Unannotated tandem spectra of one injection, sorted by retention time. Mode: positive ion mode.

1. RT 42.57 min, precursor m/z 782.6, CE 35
- small [0-10%]: 502.3 597.4 599.9 631.3 646.2
- medium [10-40%]: 520.5 598.8 721.7 723.5
- large [40-100%]: 722.5

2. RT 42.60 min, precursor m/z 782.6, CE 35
- small [0-10%]: 520.5 525.0 597.6 599.5 719.9 721.4
- medium [10-40%]: 502.5 598.5 723.5
- large [40-100%]: 722.4

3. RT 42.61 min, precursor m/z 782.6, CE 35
- medium [10-40%]: 478.2 601.2 643.7 724.4
- large [40-100%]: 502.4 503.2 504.5 521.7 723.1 766.1

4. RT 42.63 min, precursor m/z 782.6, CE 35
- small [0-10%]: 525.4 599.4 684.4 763.1
- medium [10-40%]: 502.5 520.4 598.6 721.4 723.5
- large [40-100%]: 722.4

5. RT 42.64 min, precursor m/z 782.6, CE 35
- medium [10-40%]: 376.8 503.2 520.3 521.5 587.8 642.7 722.9
- large [40-100%]: 502.4 723.5 724.5

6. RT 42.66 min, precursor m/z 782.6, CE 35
- small [0-10%]: 502.5 520.4 598.6 599.4 634.0 736.6 764.5
- medium [10-40%]: 721.7 723.6
- large [40-100%]: 722.5

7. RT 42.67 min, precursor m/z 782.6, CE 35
- medium [10-40%]: 502.4 503.6 520.6 521.7 567.1 599.3 600.8 611.6
- large [40-100%]: 723.3 724.6

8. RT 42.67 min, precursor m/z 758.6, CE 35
- medium [10-40%]: 478.6 479.6 502.7 504.3 587.3 742.3
- large [40-100%]: 496.3 497.4 503.4 741.4

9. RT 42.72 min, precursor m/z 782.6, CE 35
- small [0-10%]: 502.5 520.4 597.5 599.5 640.9 764.6
- medium [10-40%]: 598.5 721.9 723.5
- large [40-100%]: 722.5

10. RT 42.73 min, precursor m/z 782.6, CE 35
- small [0-10%]: 739.2
- medium [10-40%]: 502.5 503.5 520.4 521.4 599.6 600.6 616.9 724.6
- large [40-100%]: 723.3

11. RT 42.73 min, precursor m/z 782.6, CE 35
- medium [10-40%]: 502.7 503.5 504.4 522.5 599.6 725.5 766.9
- large [40-100%]: 521.4 724.2 766.1

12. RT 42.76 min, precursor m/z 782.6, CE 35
- small [0-10%]: 478.5 576.6 599.5 719.3
- medium [10-40%]: 502.5 520.4 598.5 721.9 723.6
- large [40-100%]: 722.5

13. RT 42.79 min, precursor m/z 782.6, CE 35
- small [0-10%]: 520.5 597.7 602.5 641.9 771.7
- medium [10-40%]: 502.4 598.6 721.7
- large [40-100%]: 722.4 723.5

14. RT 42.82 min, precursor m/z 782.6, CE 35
- small [0-10%]: 520.4 598.0 599.6 640.6 721.3
- medium [10-40%]: 502.3 598.7 721.9
- large [40-100%]: 722.5 723.5

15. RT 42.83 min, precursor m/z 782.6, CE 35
- medium [10-40%]: 387.3 459.3 502.4 504.3 599.7 643.5 725.4
- large [40-100%]: 503.3 520.4 724.3

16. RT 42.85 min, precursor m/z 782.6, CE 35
- small [0-10%]: 520.4 597.8 599.8 641.6 763.7
- medium [10-40%]: 502.6 598.7 721.8 723.6
- large [40-100%]: 722.5

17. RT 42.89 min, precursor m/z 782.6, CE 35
- small [0-10%]: 409.2 502.5 520.4 597.5 598.5 599.6 641.7 764.6
- medium [10-40%]: 723.5
- large [40-100%]: 722.4

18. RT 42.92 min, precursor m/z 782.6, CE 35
- small [0-10%]: 520.5 597.7 599.6 631.3 764.2
- medium [10-40%]: 502.5 598.5 721.8
- large [40-100%]: 722.5 723.5

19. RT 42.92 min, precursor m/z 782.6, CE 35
- medium [10-40%]: 503.3 520.5 521.4 600.5 696.6 723.2 765.5
- large [40-100%]: 502.3 724.0 724.6

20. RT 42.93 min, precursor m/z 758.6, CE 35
- medium [10-40%]: 461.0 478.5 496.5 501.9 520.9 551.7
- large [40-100%]: 497.4 502.8 503.4 742.8

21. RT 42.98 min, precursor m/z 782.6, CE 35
- small [0-10%]: 502.5 520.5 576.6 599.5 763.6 764.3
- medium [10-40%]: 598.4 721.6 723.5
- large [40-100%]: 722.4

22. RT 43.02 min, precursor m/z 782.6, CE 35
- medium [10-40%]: 453.4 502.4 520.5 521.7 600.6 659.6 765.5
- large [40-100%]: 503.4 723.5 724.6

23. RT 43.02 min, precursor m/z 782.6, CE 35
- medium [10-40%]: 520.5 521.5 522.4 599.5 725.7
- large [40-100%]: 502.3 503.5 504.5 643.7 724.3

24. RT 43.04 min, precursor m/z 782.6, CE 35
- small [0-10%]: 466.3 520.4 598.5 599.6 640.9 764.6
- medium [10-40%]: 502.5 721.8 723.5
- large [40-100%]: 722.5

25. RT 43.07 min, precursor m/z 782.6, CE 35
- small [0-10%]: 435.3 479.6 520.5 599.7 641.5 736.5
- medium [10-40%]: 502.4 598.5 723.4
- large [40-100%]: 722.4

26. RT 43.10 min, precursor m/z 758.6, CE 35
- medium [10-40%]: 501.9 503.4 520.7 577.6 599.5 600.5 601.3 712.6 739.6
- large [40-100%]: 496.5

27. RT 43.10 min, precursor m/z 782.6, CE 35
- small [0-10%]: 516.6 599.5 614.6 765.7
- medium [10-40%]: 502.4 520.4 598.5 721.9
- large [40-100%]: 722.6 723.4

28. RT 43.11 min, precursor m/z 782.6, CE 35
- medium [10-40%]: 617.8 755.6 765.9
- large [40-100%]: 502.5 504.5 520.5 599.6 643.6 724.5 766.8

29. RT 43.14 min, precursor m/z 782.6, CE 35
- small [0-10%]: 501.9 520.4 599.6 641.4 763.8
- medium [10-40%]: 502.5 598.5 721.6 723.5
- large [40-100%]: 722.5

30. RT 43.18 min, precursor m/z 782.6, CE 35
- medium [10-40%]: 665.7
- large [40-100%]: 502.4 503.4 504.6 521.5 522.5 601.1 724.5 725.6 766.9

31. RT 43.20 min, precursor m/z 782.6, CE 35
- small [0-10%]: 479.8 520.2 597.5 599.6 641.5 721.3
- medium [10-40%]: 502.5 598.6 723.6
- large [40-100%]: 722.4

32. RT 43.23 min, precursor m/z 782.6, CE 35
- small [0-10%]: 502.5 520.5 576.5 597.7 599.5 764.5
- medium [10-40%]: 598.5 721.7 723.5
- large [40-100%]: 722.5

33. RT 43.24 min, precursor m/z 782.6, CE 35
- medium [10-40%]: 461.4 520.5 521.4 522.5 723.8 765.7
- large [40-100%]: 502.5 503.5 504.5 724.5

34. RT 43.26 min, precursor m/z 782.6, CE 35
- small [0-10%]: 466.1 520.5 550.5 597.6 599.5 635.7
- medium [10-40%]: 502.4 598.6 723.3
- large [40-100%]: 722.4

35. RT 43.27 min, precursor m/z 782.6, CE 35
- small [0-10%]: 643.8
- medium [10-40%]: 502.5 503.5 520.5 521.4 563.4 599.5 600.5
- large [40-100%]: 723.3 724.5

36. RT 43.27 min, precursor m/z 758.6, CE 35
- large [40-100%]: 497.0 497.7 503.5 551.5 552.5 553.5 554.5 555.6 575.5 619.4

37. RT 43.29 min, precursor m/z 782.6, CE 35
- small [0-10%]: 520.6 597.6 599.6 683.6 764.5
- medium [10-40%]: 502.4 598.5 721.8 723.5
- large [40-100%]: 722.4

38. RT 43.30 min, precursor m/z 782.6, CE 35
- medium [10-40%]: 322.7 504.6 521.3 522.5 553.5
- large [40-100%]: 502.4 503.6 520.4 643.5 724.6

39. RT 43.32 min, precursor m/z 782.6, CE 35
- small [0-10%]: 502.5 520.5 525.5 576.9 597.7 599.6
- medium [10-40%]: 598.5 721.8 723.5
- large [40-100%]: 722.5

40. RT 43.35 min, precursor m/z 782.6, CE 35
- small [0-10%]: 337.4 501.6 597.5 599.6
- medium [10-40%]: 502.6 520.4 598.6 721.8
- large [40-100%]: 722.5 723.5

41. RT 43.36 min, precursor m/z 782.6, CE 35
- medium [10-40%]: 520.5 521.5 611.9 643.4 723.4 765.5
- large [40-100%]: 502.4 503.6 504.4 724.5

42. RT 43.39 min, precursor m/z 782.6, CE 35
- small [0-10%]: 520.4 576.5 597.5 599.6 684.7 721.3
- medium [10-40%]: 502.5 598.7 723.5
- large [40-100%]: 722.4

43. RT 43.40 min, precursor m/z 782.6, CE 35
- medium [10-40%]: 553.1 643.5
- large [40-100%]: 502.5 503.4 504.5 522.3 601.7 724.3 741.5 766.5

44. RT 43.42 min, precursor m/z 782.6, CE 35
- small [0-10%]: 597.5 599.6 641.3 721.4 764.5
- medium [10-40%]: 502.4 520.5 598.5 723.5
- large [40-100%]: 722.5

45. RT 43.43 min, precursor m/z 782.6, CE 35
- medium [10-40%]: 454.6 601.4 619.5
- large [40-100%]: 502.5 503.4 520.3 521.4 643.8 725.4 766.4

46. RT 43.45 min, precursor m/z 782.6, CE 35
- small [0-10%]: 520.2 577.4 597.6 599.6 641.5 721.4
- medium [10-40%]: 502.5 598.5 723.6
- large [40-100%]: 722.4

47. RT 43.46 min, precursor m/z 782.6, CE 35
- medium [10-40%]: 423.5 455.5 522.5 722.8 723.6 766.8
- large [40-100%]: 502.5 504.4 520.4 643.7

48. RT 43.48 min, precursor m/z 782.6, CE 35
- small [0-10%]: 438.5 520.6 576.8 599.5 763.4
- medium [10-40%]: 502.4 598.5 721.7 723.6
- large [40-100%]: 722.5

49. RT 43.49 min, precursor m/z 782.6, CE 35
- medium [10-40%]: 599.6 600.7 725.6
- large [40-100%]: 502.4 503.5 504.7 520.5 643.6 724.7 739.5

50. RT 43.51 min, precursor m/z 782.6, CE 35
- small [0-10%]: 502.5 520.3 597.7 599.6 641.5 763.7
- medium [10-40%]: 598.6 721.7 723.5
- large [40-100%]: 722.5

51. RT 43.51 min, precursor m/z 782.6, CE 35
- medium [10-40%]: 503.7 520.5 521.5 586.6 600.5 722.5 765.7
- large [40-100%]: 502.6 723.4 724.4

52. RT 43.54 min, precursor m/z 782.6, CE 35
- small [0-10%]: 520.5 576.2 597.9 599.6 641.7
- medium [10-40%]: 502.5 598.6 721.6 723.5
- large [40-100%]: 722.5

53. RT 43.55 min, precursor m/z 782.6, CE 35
- medium [10-40%]: 503.5 520.4 599.7 643.7
- large [40-100%]: 502.4 504.5 521.4 724.4 741.6 765.9

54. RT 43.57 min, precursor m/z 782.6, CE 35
- small [0-10%]: 502.4 520.3 577.4 598.5 599.6 650.6 764.0
- medium [10-40%]: 721.4 723.5
- large [40-100%]: 722.5

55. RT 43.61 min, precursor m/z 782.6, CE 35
- small [0-10%]: 502.4 520.5 597.4 599.5 641.3 763.8
- medium [10-40%]: 598.4 721.8 723.5
- large [40-100%]: 722.5

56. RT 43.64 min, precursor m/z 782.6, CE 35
- small [0-10%]: 520.4 597.6 599.6 764.4 765.0
- medium [10-40%]: 502.5 598.6 721.4 723.5
- large [40-100%]: 722.4

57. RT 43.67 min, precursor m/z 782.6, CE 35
- small [0-10%]: 596.5 597.6 599.5 764.2
- medium [10-40%]: 502.5 520.5 598.6 721.5 723.5
- large [40-100%]: 722.4

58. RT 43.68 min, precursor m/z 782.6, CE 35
- medium [10-40%]: 522.2 600.3 612.0
- large [40-100%]: 502.6 503.5 504.5 520.5 601.6 724.5 766.1

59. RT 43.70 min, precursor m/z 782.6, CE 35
- small [0-10%]: 520.4 597.4 641.0 764.1
- medium [10-40%]: 502.4 598.6 599.6 723.6
- large [40-100%]: 721.9 722.6

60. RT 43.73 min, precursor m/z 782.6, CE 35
- small [0-10%]: 520.4 599.6 603.1 640.5 641.8
- medium [10-40%]: 502.5 598.6 721.7
- large [40-100%]: 722.5 723.5

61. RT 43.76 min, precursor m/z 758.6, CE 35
- medium [10-40%]: 409.2 478.4 500.3 739.0 739.7
- large [40-100%]: 496.2 502.8 503.6 540.3 657.5

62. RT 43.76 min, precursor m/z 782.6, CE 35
- small [0-10%]: 502.6 519.9 520.5 597.7 599.5 721.5 764.5
- medium [10-40%]: 598.6 723.4
- large [40-100%]: 722.4

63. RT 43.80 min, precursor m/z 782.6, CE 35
- small [0-10%]: 385.3 502.5 504.6 599.4 764.2
- medium [10-40%]: 520.4 598.6 721.4 723.5
- large [40-100%]: 722.4

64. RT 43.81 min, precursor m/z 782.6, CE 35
- medium [10-40%]: 407.5 504.6 520.4 521.3 643.5 721.7 725.6 766.5
- large [40-100%]: 502.4 724.5

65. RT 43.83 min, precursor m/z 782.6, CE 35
- small [0-10%]: 503.4 520.4 597.7 598.5 599.6 641.6
- medium [10-40%]: 502.4 721.8 723.5
- large [40-100%]: 722.5

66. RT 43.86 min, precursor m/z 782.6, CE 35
- small [0-10%]: 320.5 520.5 549.2 573.2 599.6
- medium [10-40%]: 502.5 598.5 721.9
- large [40-100%]: 722.5 723.4

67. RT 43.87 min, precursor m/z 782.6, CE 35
- medium [10-40%]: 725.4
- large [40-100%]: 502.5 503.6 504.4 520.6 521.6 599.4 643.3 724.5 741.5

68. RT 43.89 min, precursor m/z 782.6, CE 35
- small [0-10%]: 319.1 520.4 597.8 599.6 631.7 641.6
- medium [10-40%]: 502.5 598.6 723.5
- large [40-100%]: 722.4

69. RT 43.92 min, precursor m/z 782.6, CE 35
- small [0-10%]: 385.3 520.5 597.7 599.5 763.5
- medium [10-40%]: 502.6 598.6 721.8 723.5
- large [40-100%]: 722.4

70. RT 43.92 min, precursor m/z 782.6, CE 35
- medium [10-40%]: 502.6 503.4 520.4 600.8 685.4 721.4 722.4 765.7
- large [40-100%]: 723.4 724.3

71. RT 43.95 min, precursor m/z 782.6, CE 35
- small [0-10%]: 576.3 597.5 599.6 763.5
- medium [10-40%]: 502.4 520.3 598.6 721.7 723.5
- large [40-100%]: 722.4

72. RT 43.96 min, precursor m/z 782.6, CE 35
- medium [10-40%]: 522.5 601.8 612.0 630.6 763.1
- large [40-100%]: 461.4 502.5 503.6 504.5 724.3

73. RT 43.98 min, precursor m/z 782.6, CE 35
- small [0-10%]: 467.7 502.4 520.4 597.9 599.4 641.5 773.2
- medium [10-40%]: 598.6 723.5
- large [40-100%]: 722.4

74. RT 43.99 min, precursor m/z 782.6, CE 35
- medium [10-40%]: 293.2 502.4 503.3 520.6 527.6 723.5 751.1 765.6
- large [40-100%]: 521.5 724.4

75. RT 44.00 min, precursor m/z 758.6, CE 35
- medium [10-40%]: 267.5 503.7 619.1 647.6 693.6 739.5
- large [40-100%]: 351.6 478.5 496.6 502.7

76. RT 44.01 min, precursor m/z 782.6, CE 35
- small [0-10%]: 520.3 525.2 576.5 599.6 641.3 739.3
- medium [10-40%]: 502.4 598.5 723.5
- large [40-100%]: 722.3

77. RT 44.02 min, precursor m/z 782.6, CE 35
- small [0-10%]: 599.4 765.4
- medium [10-40%]: 502.6 503.6 521.4 600.5 611.8
- large [40-100%]: 520.5 723.2 724.3

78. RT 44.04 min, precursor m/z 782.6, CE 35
- small [0-10%]: 520.5 597.5 599.6 641.3 721.9
- medium [10-40%]: 502.6 598.5 721.3 723.6
- large [40-100%]: 722.6

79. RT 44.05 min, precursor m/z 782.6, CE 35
- small [0-10%]: 600.3 724.0
- medium [10-40%]: 470.4 502.4 503.5 520.5 521.4 595.6
- large [40-100%]: 723.2 724.6

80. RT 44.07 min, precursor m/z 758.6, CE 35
- medium [10-40%]: 476.7 478.5 503.6 575.4 657.6 659.4 695.9 740.5
- large [40-100%]: 496.4 502.7

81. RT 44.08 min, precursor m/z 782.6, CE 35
- small [0-10%]: 520.5 525.6 576.6 597.6 599.6 764.3
- medium [10-40%]: 502.4 598.6 723.4
- large [40-100%]: 722.3

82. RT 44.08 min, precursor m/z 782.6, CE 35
- medium [10-40%]: 483.7 502.6 520.5 521.4 556.8 722.7 765.3
- large [40-100%]: 503.6 723.8 724.5

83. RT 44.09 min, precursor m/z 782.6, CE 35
- large [40-100%]: 502.5 503.5 504.5 520.4 522.4 599.5 643.7 722.1 725.4 766.6

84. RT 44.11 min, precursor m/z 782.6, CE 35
- small [0-10%]: 520.5 597.7 599.5 641.4 684.4
- medium [10-40%]: 502.5 598.6 721.5 723.4
- large [40-100%]: 722.4

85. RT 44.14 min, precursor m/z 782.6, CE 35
- small [0-10%]: 520.3 575.5 597.7 599.6 764.7
- medium [10-40%]: 502.3 598.5 721.8 723.4
- large [40-100%]: 722.4

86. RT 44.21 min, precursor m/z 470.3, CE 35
- small [0-10%]: 328.6 331.5 409.3
- medium [10-40%]: 330.4 453.5
- large [40-100%]: 329.4 454.3

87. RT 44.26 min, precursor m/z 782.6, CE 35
- small [0-10%]: 466.5 520.4 597.6 599.5 764.6
- medium [10-40%]: 502.6 598.5 721.8 723.5
- large [40-100%]: 722.5

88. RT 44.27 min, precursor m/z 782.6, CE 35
- medium [10-40%]: 455.4 520.5 521.4 522.4 766.8
- large [40-100%]: 502.5 503.6 643.5 723.9 724.6

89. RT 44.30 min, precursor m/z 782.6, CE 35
- medium [10-40%]: 504.6 520.6 599.3 600.6 643.7 725.4
- large [40-100%]: 502.3 521.6 724.1 766.9

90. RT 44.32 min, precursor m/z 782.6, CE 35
- small [0-10%]: 520.4 597.7 598.6 599.5 721.4 763.8 764.6
- medium [10-40%]: 502.6 723.4
- large [40-100%]: 722.4

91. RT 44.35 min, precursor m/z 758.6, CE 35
- medium [10-40%]: 439.5 479.4 601.7 659.3 673.6 714.0
- large [40-100%]: 478.5 496.6 501.8 502.7

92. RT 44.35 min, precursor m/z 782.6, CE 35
- small [0-10%]: 465.6 520.5 597.7 599.6 763.8
- medium [10-40%]: 502.4 598.4 721.6 723.5
- large [40-100%]: 722.4

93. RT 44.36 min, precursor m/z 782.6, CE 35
- medium [10-40%]: 503.6 504.6 521.5 522.4 723.6 725.6 765.6 766.7
- large [40-100%]: 502.5 724.4

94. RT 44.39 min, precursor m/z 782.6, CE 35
- small [0-10%]: 479.7 502.5 520.5 599.5 695.6 763.9
- medium [10-40%]: 598.3 721.4 723.5
- large [40-100%]: 722.5

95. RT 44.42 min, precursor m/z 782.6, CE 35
- small [0-10%]: 520.3 597.6 599.6 641.6 764.0
- medium [10-40%]: 502.5 598.6 721.6 723.4
- large [40-100%]: 722.4

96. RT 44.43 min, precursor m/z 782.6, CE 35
- medium [10-40%]: 504.6 520.5 522.5 600.6 725.5 740.8 765.5 766.7
- large [40-100%]: 521.5 724.4

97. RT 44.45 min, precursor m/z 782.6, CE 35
- small [0-10%]: 337.4 520.4 597.9 599.4 764.4
- medium [10-40%]: 502.4 598.6 721.6 723.4
- large [40-100%]: 722.5

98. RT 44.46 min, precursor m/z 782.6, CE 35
- medium [10-40%]: 339.7 504.3 725.6
- large [40-100%]: 502.5 522.5 643.6 706.8 723.9 724.7 766.7

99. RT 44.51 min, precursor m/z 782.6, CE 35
- small [0-10%]: 478.9 502.5 520.5 597.8 599.7 641.5
- medium [10-40%]: 598.6 721.9 723.5
- large [40-100%]: 722.5

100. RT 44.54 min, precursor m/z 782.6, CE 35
- small [0-10%]: 520.3 597.7 598.6 599.6 695.3 764.4
- medium [10-40%]: 502.5 721.3 723.5
- large [40-100%]: 722.5

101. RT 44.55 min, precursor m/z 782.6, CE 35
- medium [10-40%]: 520.3 600.6 656.7 686.7 741.4
- large [40-100%]: 502.6 522.6 643.6 724.6 766.7

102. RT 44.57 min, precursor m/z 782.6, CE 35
- small [0-10%]: 465.2 502.6 520.5 599.6 641.6 764.7
- medium [10-40%]: 598.6 721.7 723.5
- large [40-100%]: 722.4

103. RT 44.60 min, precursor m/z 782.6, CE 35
- medium [10-40%]: 577.7 597.6 600.6 765.4
- large [40-100%]: 502.3 503.5 521.5 722.9 723.7 724.6

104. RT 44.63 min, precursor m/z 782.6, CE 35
- small [0-10%]: 576.4 597.5 599.6 763.7
- medium [10-40%]: 502.5 520.4 598.5 721.7 723.4
- large [40-100%]: 722.5

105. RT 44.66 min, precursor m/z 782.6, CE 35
- small [0-10%]: 575.6 597.5 599.5 763.5
- medium [10-40%]: 502.5 520.4 598.7 721.7 723.5
- large [40-100%]: 722.4

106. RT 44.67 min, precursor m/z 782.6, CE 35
- medium [10-40%]: 520.4 521.5 565.3 599.2 600.0 632.9
- large [40-100%]: 502.5 503.6 723.3 724.5

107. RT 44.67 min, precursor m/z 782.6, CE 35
- medium [10-40%]: 521.4 643.7 653.6 766.9
- large [40-100%]: 502.4 503.5 520.4 522.4 724.6 725.6

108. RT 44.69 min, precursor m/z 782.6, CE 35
- small [0-10%]: 599.7 620.7 641.2 649.3 684.7
- medium [10-40%]: 502.4 520.4 598.5
- large [40-100%]: 722.4 723.5

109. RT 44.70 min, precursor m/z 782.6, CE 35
- small [0-10%]: 598.7 642.7
- medium [10-40%]: 503.6 520.4 521.5 599.6 765.8
- large [40-100%]: 502.4 723.2 724.5

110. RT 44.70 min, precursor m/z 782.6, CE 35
- medium [10-40%]: 504.5 601.5 643.3 765.3
- large [40-100%]: 502.4 503.5 520.6 521.5 724.4 766.0

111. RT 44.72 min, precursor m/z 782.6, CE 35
- small [0-10%]: 502.5 520.5 525.4 576.5 597.6 599.5 720.8
- medium [10-40%]: 598.5 723.5
- large [40-100%]: 722.3

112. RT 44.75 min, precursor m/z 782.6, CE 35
- small [0-10%]: 597.4 599.6 736.3 764.4
- medium [10-40%]: 502.5 520.4 598.5 723.5
- large [40-100%]: 721.9 722.5

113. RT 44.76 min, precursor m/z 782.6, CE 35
- medium [10-40%]: 656.1
- large [40-100%]: 502.5 503.8 504.5 520.6 601.5 612.4 643.7 723.6 724.5

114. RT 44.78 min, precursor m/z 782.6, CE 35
- small [0-10%]: 501.8 502.5 520.6 599.6 606.8 641.4 721.6
- medium [10-40%]: 598.6 723.4
- large [40-100%]: 722.4

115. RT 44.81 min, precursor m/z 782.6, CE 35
- small [0-10%]: 502.5 597.9 599.5 683.6 764.5
- medium [10-40%]: 520.4 598.7 721.6 723.5
- large [40-100%]: 722.5

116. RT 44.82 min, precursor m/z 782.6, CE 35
- medium [10-40%]: 503.6 520.4 697.4 713.1 723.7 765.7
- large [40-100%]: 502.5 521.5 723.1 724.4

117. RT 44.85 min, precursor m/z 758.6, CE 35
- medium [10-40%]: 478.3 504.4 520.6 521.4 601.5 742.4
- large [40-100%]: 479.5 496.5 497.5 503.4

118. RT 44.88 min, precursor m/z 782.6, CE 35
- medium [10-40%]: 503.5 612.5 723.2 765.9
- large [40-100%]: 502.5 504.6 520.4 521.5 724.3 725.4

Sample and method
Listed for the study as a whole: Medicago truncatula, blank sample
Acquired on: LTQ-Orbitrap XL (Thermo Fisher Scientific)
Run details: treatment: 13C-labeled; tissue: shoot; cultivar: Jemalong A17; organism: Medicago truncatula
Project: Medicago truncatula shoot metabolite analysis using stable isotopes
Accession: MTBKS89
